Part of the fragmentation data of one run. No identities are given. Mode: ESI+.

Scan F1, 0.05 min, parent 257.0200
m/z	RA [%]
111.0893	100
189.0320	26
140.0681	23
126.9437	6
79.9379	5

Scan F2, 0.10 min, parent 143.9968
m/z	RA [%]
84.9598	100
120.0235	23
122.0194	19
102.9701	17
120.9813	6
97.0079	5
102.9486	5
121.9667	4

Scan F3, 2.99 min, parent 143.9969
m/z	RA [%]
84.9598	100
122.0192	52
120.0235	51
102.9702	19
97.0078	15
121.9660	12
102.0132	7
60.9581	4
120.9807	3
103.0542	3

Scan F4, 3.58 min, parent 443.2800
m/z	RA [%]
177.0545	100
267.1696	28
145.0283	14
223.2121	8
337.7380	8
413.1789	7
180.1406	6
70.0840	6
54.9335	5
55.9575	5

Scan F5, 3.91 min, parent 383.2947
m/z	RA [%]
383.2967	100
81.0700	38
145.1013	36
95.0855	28
211.1483	27
105.0700	24
171.1163	15
159.1171	14
157.1015	14
119.0856	12

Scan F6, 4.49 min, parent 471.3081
m/z	RA [%]
471.3076	100
431.2773	28
107.0853	7
307.0955	7
249.2773	6

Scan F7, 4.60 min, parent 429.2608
m/z	RA [%]
429.2578	100
411.2492	25
159.1176	11
119.0861	11
109.1013	10
395.2009	8
107.0860	7
332.9838	7

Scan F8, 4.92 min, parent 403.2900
m/z	RA [%]
403.2934	100
190.9888	4
50.9151	3

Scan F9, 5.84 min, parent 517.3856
m/z	RA [%]
517.3863	100
104.1070	19
239.0390	4

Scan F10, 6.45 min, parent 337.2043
m/z	RA [%]
337.2039	100
319.1951	10
92.0719	5

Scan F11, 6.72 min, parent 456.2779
m/z	RA [%]
433.2627	100
80.9479	73
451.2729	58
415.2527	41
186.1112	7
327.7555	6
123.8462	6
321.9739	6
76.9710	6
51.9185	4

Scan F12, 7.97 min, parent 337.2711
m/z	RA [%]
337.2702	100
189.0061	14
149.0934	9
267.2229	8
181.1667	8

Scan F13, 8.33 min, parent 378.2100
m/z	RA [%]
337.1825	100
355.1931	62
335.1661	49
338.1859	12
356.1955	11
333.1522	9
72.9375	7
378.2099	4
353.1791	3

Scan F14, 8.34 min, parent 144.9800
m/z	RA [%]
121.9662	100
62.9295	21
103.9556	14
144.9823	4

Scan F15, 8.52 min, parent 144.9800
m/z	RA [%]
121.9660	100
62.9294	20
103.9554	12
144.9817	3

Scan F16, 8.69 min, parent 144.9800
m/z	RA [%]
121.9661	100
62.9295	19
103.9555	11
144.9821	4

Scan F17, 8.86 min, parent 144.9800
m/z	RA [%]
121.9661	100
62.9295	20
103.9556	13
144.9822	4
120.9648	3

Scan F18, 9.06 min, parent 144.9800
m/z	RA [%]
121.9661	100
62.9294	19
103.9555	12
120.9651	5
144.9818	4

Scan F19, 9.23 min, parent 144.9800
m/z	RA [%]
121.9661	100
62.9294	20
103.9555	13
144.9824	3

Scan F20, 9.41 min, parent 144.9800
m/z	RA [%]
121.9661	100
62.9294	18
103.9556	13
144.9821	4
120.9653	4

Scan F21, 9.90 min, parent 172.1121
m/z	RA [%]
172.1121	100
116.9724	13
89.0714	11
72.0449	11
92.0745	3

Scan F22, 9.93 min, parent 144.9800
m/z	RA [%]
121.9661	100
62.9294	22
103.9555	15
120.9651	4
144.9823	4

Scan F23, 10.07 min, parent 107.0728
m/z	RA [%]
107.0729	100
79.0546	10
53.0392	9
92.0497	6

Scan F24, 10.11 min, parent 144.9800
m/z	RA [%]
121.9661	100
62.9295	21
103.9554	17
144.9819	5

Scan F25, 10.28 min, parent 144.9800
m/z	RA [%]
121.9661	100
62.9295	19
103.9557	13
144.9819	5

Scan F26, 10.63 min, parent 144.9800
m/z	RA [%]
121.9661	100
62.9295	15
103.9555	13
120.9646	3

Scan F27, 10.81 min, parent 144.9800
m/z	RA [%]
121.9660	100
62.9294	19
103.9557	12
120.9651	7
144.9822	3

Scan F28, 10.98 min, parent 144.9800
m/z	RA [%]
121.9660	100
62.9294	20
103.9555	13

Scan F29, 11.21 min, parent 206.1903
m/z	RA [%]
206.1902	100
115.9640	61
133.9746	18
184.0012	4
165.9907	3
112.0742	3
51.9283	2
65.0814	2

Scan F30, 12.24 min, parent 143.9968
m/z	RA [%]
84.9598	100
122.0192	73
121.9661	54
120.0236	39
102.9702	18
97.0076	13
62.9294	10
103.9556	7
120.9652	7
120.9805	5

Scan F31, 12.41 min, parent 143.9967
m/z	RA [%]
84.9598	100
122.0191	38
120.0234	27
102.9703	14
121.9661	11
97.0078	7
120.9813	5
102.9482	4
83.9300	4
84.9379	3

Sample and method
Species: Rattus
Acquired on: Q Exactive
Study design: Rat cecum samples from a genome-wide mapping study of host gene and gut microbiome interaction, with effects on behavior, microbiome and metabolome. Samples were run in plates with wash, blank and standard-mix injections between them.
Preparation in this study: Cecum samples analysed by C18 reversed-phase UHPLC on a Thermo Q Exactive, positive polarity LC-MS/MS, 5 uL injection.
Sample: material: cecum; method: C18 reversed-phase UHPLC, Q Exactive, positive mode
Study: SEED - Rat Cecum
Tags: SEED, CMI, rat, cecum
